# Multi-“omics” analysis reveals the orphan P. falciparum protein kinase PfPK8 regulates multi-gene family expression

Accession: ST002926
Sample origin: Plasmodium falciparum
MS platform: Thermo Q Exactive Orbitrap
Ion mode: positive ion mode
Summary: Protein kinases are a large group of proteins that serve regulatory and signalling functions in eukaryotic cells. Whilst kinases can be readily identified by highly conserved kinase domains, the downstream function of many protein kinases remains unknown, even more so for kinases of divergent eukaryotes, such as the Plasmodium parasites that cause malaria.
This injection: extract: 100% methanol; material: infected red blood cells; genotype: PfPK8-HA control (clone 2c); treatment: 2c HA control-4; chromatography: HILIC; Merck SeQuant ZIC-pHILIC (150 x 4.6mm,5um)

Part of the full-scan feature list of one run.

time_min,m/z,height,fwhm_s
16.34,199.033,5.6e5,11
16.34,284.122,2.7e5,12
16.36,215.006,2.0e5,11
16.36,526.875,1.3e5,6
16.39,304.161,6.9e5,12
16.39,340.304,3.8e5,8
16.39,100.112,2.1e5,12
16.39,327.080,1.3e5,13
16.41,171.113,4.1e5,266
16.41,152.056,2.1e5,13
16.41,235.129,1.6e5,9
16.41,289.162,1.6e5,11
16.41,434.187,1.2e5,21
16.42,386.047,6.5e5,13
16.42,305.098,5.0e5,10
16.42,166.050,4.9e5,364
16.42,298.096,2.7e5,16
16.42,727.123,1.4e5,9
16.42,132.965,1.2e5,7
16.42,200.076,1.1e5,9
16.42,462.042,1.1e5,8
16.44,214.091,4.2e5,268
16.44,373.047,2.6e5,14
16.44,120.966,2.2e5,5
16.44,130.966,2.0e5,6
16.44,303.048,1.9e5,14
16.44,402.021,1.7e5,13
16.44,116.011,1.5e5,13
16.44,232.154,1.5e5,40
16.44,692.273,1.4e5,11
16.44,186.136,1.2e5,5
16.44,321.058,1.2e5,11
16.46,261.156,3.4e5,14
16.46,250.093,2.0e5,18
16.46,842.058,1.2e5,12
16.48,348.757,1.2e5,15
16.49,372.545,9.0e5,14
16.49,401.141,4.3e5,18
16.49,277.159,1.1e5,24
16.51,441.110,3.2e5,12
16.51,288.129,1.8e5,13
16.51,585.245,1.6e5,13
16.53,285.145,5.2e5,11
16.53,374.106,1.3e5,9
16.53,235.148,1.2e5,13
16.53,341.219,1.2e5,8
16.53,218.150,1.1e5,12
16.54,396.138,4.1e5,12
16.54,261.037,3.1e5,13
16.54,293.084,2.4e5,11
16.54,766.064,1.8e5,13
16.54,544.207,1.7e5,10
16.54,349.766,1.2e5,15
16.56,163.075,1.8e5,35
16.58,325.160,5.4e5,10
16.58,278.063,3.8e5,10
16.58,225.016,1.5e5,13
16.58,203.007,1.2e5,43
16.59,291.130,3.8e5,13
16.59,283.019,3.6e5,13
16.59,377.167,3.1e5,12
16.59,100.112,2.3e5,14
16.59,239.139,2.0e5,160
16.59,198.097,1.2e5,9
16.61,187.000,2.0e5,16
16.63,304.161,5.7e5,12
16.64,340.204,2.2e5,15
16.66,404.025,2.1e5,14
16.68,265.009,2.2e5,12
16.68,391.182,1.5e5,16
16.69,243.027,5.1e5,13
16.69,260.053,4.2e5,12
16.69,360.140,2.0e5,11
16.69,142.948,1.8e5,25
16.69,340.717,1.7e5,8
16.71,306.093,1.3e5,13
16.71,248.124,1.1e5,13
16.73,276.156,9.2e5,22
16.73,746.099,1.8e5,13
16.76,320.109,1.3e5,9
16.76,277.032,1.2e5,13
16.78,290.098,1.7e5,16
16.78,217.068,1.6e5,35
16.78,226.117,1.4e5,15
16.79,427.095,7.4e5,12
16.79,362.063,2.5e5,11
16.81,449.077,1.3e5,12
16.83,130.967,1.8e5,24
16.84,120.966,2.2e5,7
16.84,278.107,1.4e5,13
16.84,132.965,1.1e5,17
16.86,100.112,2.8e5,23
16.88,600.225,1.9e5,14
16.90,219.027,4.4e5,13
16.90,205.068,2.5e5,54
16.90,187.126,1.7e5,651
16.90,290.146,1.3e5,11
16.90,259.093,1.2e5,13
16.91,277.103,1.1e6,12
16.93,285.069,4.6e5,13
16.93,351.250,1.4e5,19
16.93,507.176,1.4e5,12
16.93,301.044,1.2e5,12
16.95,261.037,1.1e6,12
16.95,383.116,6.9e5,11
16.95,283.019,3.4e5,11
16.95,453.276,1.3e5,20
16.98,528.187,4.3e5,15
17.00,199.101,2.6e5,13
17.01,278.064,1.1e5,7
17.03,271.054,6.7e5,11
17.03,287.028,2.1e5,10
17.05,395.123,2.3e5,12
17.05,239.128,1.2e5,9
17.05,340.193,1.1e5,10
17.07,352.701,1.5e5,11
17.07,348.757,1.3e5,38
17.08,245.077,2.1e5,11
17.12,711.126,1.1e6,13
17.13,635.140,7.9e5,13
17.15,651.113,1.6e5,14
17.15,831.077,1.5e5,14
17.17,733.107,4.2e5,14
17.17,713.126,2.4e5,13
17.17,247.140,2.3e5,13
17.20,356.756,1.3e5,18
17.22,168.990,1.4e5,12
17.22,391.182,1.1e5,9
17.22,526.874,1.1e5,13
17.24,339.753,1.2e5,7
17.29,261.144,1.2e5,10
17.31,340.303,4.3e5,34
17.31,142.948,1.2e5,16
17.35,130.966,2.1e5,16
17.35,120.966,2.1e5,12
17.35,116.011,1.7e5,5
17.35,143.070,1.2e5,24
17.37,340.204,2.7e5,20
17.37,340.327,1.3e5,68
17.37,389.254,1.2e5,8
17.37,334.259,1.1e5,8
17.37,287.147,1.1e5,10
17.46,142.939,2.3e5,117
17.49,257.932,1.3e5,15
17.49,262.887,1.2e5,17
17.51,133.028,3.3e5,12
17.51,100.112,3.0e5,29
17.51,137.983,2.4e5,16
17.51,248.022,1.9e5,11
17.53,212.112,7.2e5,373
17.53,310.009,3.5e5,10
17.53,252.977,2.0e5,13
17.54,200.113,1.1e5,34
17.59,202.997,1.2e5,27
17.61,340.805,1.8e5,49
17.66,347.229,5.2e5,14
17.69,210.061,8.5e5,13
17.69,215.016,7.9e5,13
17.69,193.034,1.2e5,12
17.71,356.076,1.1e6,11
17.71,279.686,2.1e5,21
17.74,378.058,3.1e5,11
17.74,230.990,2.4e5,12
17.80,340.225,2.4e5,8
17.80,628.066,1.4e5,11
17.83,205.118,5.2e5,12
17.83,606.084,4.7e5,13
17.88,319.161,2.9e5,14
17.90,306.093,3.1e5,12
17.90,476.209,1.3e5,12
17.93,340.216,3.3e5,9
17.93,453.276,1.2e5,4
17.95,464.081,5.1e5,15
18.00,340.225,3.2e5,5
18.05,340.304,4.5e5,10
18.05,453.411,1.6e5,12
18.05,186.136,1.4e5,10
18.06,279.158,5.7e5,90
18.06,223.097,3.5e5,370
18.06,262.140,3.5e5,13
18.06,340.204,2.3e5,17
18.06,133.086,1.7e5,95
18.10,1054.343,1.3e5,15
18.12,424.102,9.5e5,12
18.12,446.085,2.0e5,11
18.15,88.076,1.1e5,159
18.16,340.215,4.6e5,4
18.16,340.316,2.1e5,8
18.18,466.113,1.5e5,12
18.18,177.623,1.2e5,16
18.20,304.161,6.8e5,13
18.20,337.172,1.2e5,27
18.22,340.304,3.9e5,12
18.22,276.156,3.5e5,11
18.22,453.411,1.4e5,14
18.29,340.225,3.6e5,13
18.29,392.131,1.3e5,13
18.39,340.020,1.9e5,12
18.42,120.966,1.5e5,7
18.42,506.174,1.1e5,12
18.47,340.216,4.6e5,12
18.47,453.276,1.5e5,16
18.54,340.314,2.2e5,10
18.57,302.565,1.5e5,34
18.61,340.203,2.4e5,11
18.66,340.303,4.6e5,8
18.66,340.225,3.5e5,18
18.66,453.411,1.7e5,12
18.73,340.718,1.2e5,4
18.76,188.116,5.7e5,10
18.78,100.112,7.1e5,109
18.78,375.223,2.7e5,11
18.78,106.086,1.2e5,22
18.81,419.315,1.1e5,205
18.85,340.216,4.3e5,7
18.85,340.316,2.0e5,4
18.90,321.701,4.4e5,20
18.90,120.966,1.2e5,9
18.97,340.717,1.7e5,4
18.97,131.108,1.2e5,11
19.04,340.203,1.8e5,5
19.04,340.805,1.5e5,5
19.07,142.948,1.9e5,186
19.14,340.328,1.3e5,13
19.15,340.215,5.2e5,12
19.15,340.316,2.1e5,5
19.15,453.275,1.9e5,8
19.15,412.304,1.3e5,16
19.19,339.753,1.1e5,25
19.24,186.136,1.3e5,30
19.27,340.302,3.4e5,8
19.27,340.205,2.0e5,7
19.27,453.409,1.5e5,7
19.31,302.565,1.2e5,33
19.34,340.315,2.0e5,15
19.39,340.224,2.4e5,17
19.39,329.244,1.3e5,94
19.53,322.077,1.8e5,12
19.57,453.410,1.2e5,7
19.59,120.966,1.5e5,5
19.64,206.152,6.5e5,23
19.67,234.077,1.3e5,205
19.69,340.192,1.2e5,63
19.71,104.099,3.5e5,8
19.71,104.113,2.9e5,9
19.71,104.117,1.9e5,7
19.71,340.317,1.7e5,7
19.76,104.114,2.9e5,8
19.77,120.966,1.5e5,4
19.77,203.007,1.2e5,132
19.80,340.225,3.2e5,8
19.80,104.100,1.7e5,7
19.82,340.303,4.0e5,12
19.82,340.205,2.3e5,9
19.82,453.410,1.5e5,10
19.92,235.689,1.1e5,16
19.95,205.068,2.8e5,233
19.95,144.048,1.9e5,28
19.95,233.042,1.1e5,49
20.07,340.224,3.2e5,17
20.07,277.731,1.2e5,33
20.07,453.412,1.2e5,10
20.12,122.071,5.6e5,35
20.12,340.216,5.2e5,14
20.19,340.314,3.0e5,8
20.22,302.565,1.3e5,37
20.22,128.953,1.2e5,80
20.29,526.874,1.2e5,21
20.29,340.191,1.1e5,10
20.29,195.065,1.1e5,65
20.31,340.302,5.4e5,8
20.31,217.068,3.6e5,244
20.31,340.205,3.1e5,8
20.31,244.154,2.7e5,372
20.31,453.410,1.7e5,21
20.31,307.213,1.3e5,22
20.39,226.144,1.1e5,65
20.48,599.400,1.8e5,340
20.49,356.756,1.2e5,45
20.51,89.107,1.2e5,24
20.51,349.767,1.2e5,39
20.55,340.225,3.2e5,8
20.59,177.623,1.2e5,8
20.63,340.215,4.1e5,10
20.63,340.315,1.6e5,14
20.65,104.107,2.9e5,12
20.65,351.250,1.6e5,34
20.65,114.055,1.4e5,355
20.65,244.174,1.1e5,33
20.65,186.136,1.1e5,39
20.68,340.295,2.2e5,8
20.80,340.205,2.4e5,8
20.80,100.112,1.7e5,25
20.82,340.303,3.4e5,11
20.82,132.066,1.5e5,69
20.82,340.191,1.2e5,19
20.82,235.689,1.1e5,10
20.88,340.215,3.9e5,8
20.88,340.315,1.8e5,6
20.98,340.204,2.0e5,7
20.98,340.805,1.7e5,6
20.98,453.411,1.3e5,9
21.06,266.658,1.2e5,6
21.08,369.250,7.4e5,15
21.08,185.129,4.5e5,13
21.08,331.148,2.1e5,32
21.18,175.144,7.9e5,13
21.20,340.225,2.3e5,9
21.27,257.933,1.5e5,12
21.35,100.112,1.2e5,28
21.37,104.071,2.3e5,91
21.37,340.225,1.9e5,6
21.42,189.142,1.8e5,10
21.42,340.316,1.3e5,8
21.48,298.187,1.7e5,13
21.49,130.086,1.2e5,17
21.55,340.225,2.0e5,20
21.79,89.107,1.3e5,131
21.82,123.040,3.6e5,238
21.90,246.181,1.1e6,11
21.91,340.215,2.0e5,8
21.95,97.991,1.4e5,214
21.97,340.302,2.1e5,4
21.98,155.079,1.9e5,14
22.00,116.071,1.0e6,16
22.00,115.087,2.9e5,14
22.02,340.216,1.7e5,27
22.07,252.163,4.0e5,11
22.13,146.165,2.8e5,184
22.15,161.128,2.5e5,12
22.36,189.135,1.9e5,16
22.46,255.098,2.1e5,18
22.46,340.225,1.2e5,15
22.57,209.075,1.8e5,24
22.61,210.109,3.1e5,21
22.61,337.168,1.5e5,18
22.64,147.097,3.4e5,7
22.66,147.124,5.2e5,11
22.66,185.069,4.9e5,18
22.66,331.165,1.6e5,16
22.67,315.201,4.1e5,13
22.67,191.102,3.0e5,11
22.67,129.102,2.8e5,16
22.67,148.110,2.5e5,13
22.67,461.293,1.8e5,10
22.67,477.271,1.5e5,11
22.69,315.187,3.3e5,15
22.71,358.201,1.5e5,16
22.71,130.075,1.1e5,8
22.73,391.185,2.0e5,15
22.73,226.086,1.5e5,21
22.73,413.166,1.4e5,16
22.74,147.066,1.4e5,9
22.78,147.125,3.8e5,4
22.78,191.077,2.7e5,22
22.81,267.061,1.1e5,25
22.92,205.068,1.3e5,40
23.12,217.068,1.8e5,39
23.62,175.103,6.3e5,9
23.62,175.140,3.3e5,7
23.65,197.101,5.7e5,19
23.65,213.075,1.3e5,19
23.67,371.215,1.8e5,12
23.69,219.109,1.5e5,16
23.69,219.083,1.5e5,19
23.71,349.230,5.0e5,11
23.71,176.116,3.6e5,20
23.71,238.115,2.4e5,17
23.77,175.094,1.1e5,8
24.71,141.051,1.4e5,123
25.58,239.139,1.6e5,153
25.87,186.944,1.4e5,11
25.89,292.908,1.4e5,8
25.90,217.068,2.2e5,129
25.90,205.068,2.1e5,24
26.11,168.931,2.3e5,7
26.12,168.963,2.2e5,5
26.14,1242.700,1.1e5,12
26.16,128.937,2.7e5,5
26.16,591.358,1.6e5,14
26.17,168.961,2.5e5,4
26.17,106.972,2.5e5,19
26.17,990.758,2.4e5,16
26.17,782.774,1.6e5,13
26.17,664.349,1.4e5,11
26.17,1094.747,1.4e5,15
26.17,382.905,1.4e5,14
26.19,663.847,6.6e5,14
26.19,475.874,6.1e5,14
26.19,769.812,4.5e5,15
26.19,371.882,3.4e5,13
26.19,895.785,2.8e5,15
26.19,696.814,2.8e5,9
26.19,465.886,2.6e5,13
26.19,1147.728,1.3e5,12
26.19,843.304,1.3e5,11
26.19,128.915,1.3e5,15
26.19,790.322,1.1e5,7
26.21,442.901,9.8e5,17
26.21,621.857,8.6e5,12
